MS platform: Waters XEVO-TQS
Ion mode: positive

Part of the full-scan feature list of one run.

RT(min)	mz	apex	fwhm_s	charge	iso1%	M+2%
9.52	198.940	3.5e6	15	-	-	-
9.52	117.525	3.4e6	16	-	-	-
9.52	129.814	3.3e6	28	-	-	-
9.52	180.378	3.1e6	9	-	-	-
9.54	150.104	3.3e6	7	-	-	-
9.54	102.036	3.1e6	8	-	-	-
9.56	74.898	3.2e6	8	-	-	-
9.56	134.103	3.2e6	12	-	-	-
9.57	118.165	3.5e6	17	-	-	-
9.57	88.019	3.4e6	10	-	-	-
9.57	149.720	2.8e6	9	-	-	-
9.59	148.376	3.8e6	22	-	-	-
9.59	101.908	3.5e6	9	-	-	-
9.59	144.024	3.3e6	14	-	-	-
9.59	181.275	3.1e6	15	-	-	-
9.61	61.201	3.9e6	8	-	-	-
9.61	131.927	3.5e6	6	-	-	-
9.61	143.768	3.5e6	7	-	-	-
9.61	95.380	3.2e6	16	-	-	-
9.61	140.375	3.2e6	25	-	-	-
9.61	133.079	3.0e6	11	-	-	-
9.61	256.865	2.8e6	9	-	-	-
9.61	99.796	2.6e6	12	-	-	-
9.62	179.098	3.7e6	22	-	-	-
9.62	56.080	3.0e6	10	-	-	-
9.62	143.960	2.8e6	7	-	-	-
9.64	116.117	3.5e6	7	-	-	-
9.64	194.012	3.5e6	17	-	-	-
9.64	101.652	3.1e6	7	-	-	-
9.66	129.878	2.9e6	16	-	-	-
9.66	177.626	2.9e6	6	-	-	-
9.66	282.723	2.9e6	10	-	-	-
9.67	101.844	3.4e6	7	-	-	-
9.67	283.107	2.9e6	8	-	-	-
9.69	179.162	3.1e6	6	-	-	-
9.69	147.736	2.4e6	7	-	-	-
9.71	143.639	3.2e6	11	-	-	-
9.71	101.972	3.0e6	14	-	-	-
9.72	193.307	3.7e6	10	-	-	-
9.72	282.979	3.5e6	13	-	-	-
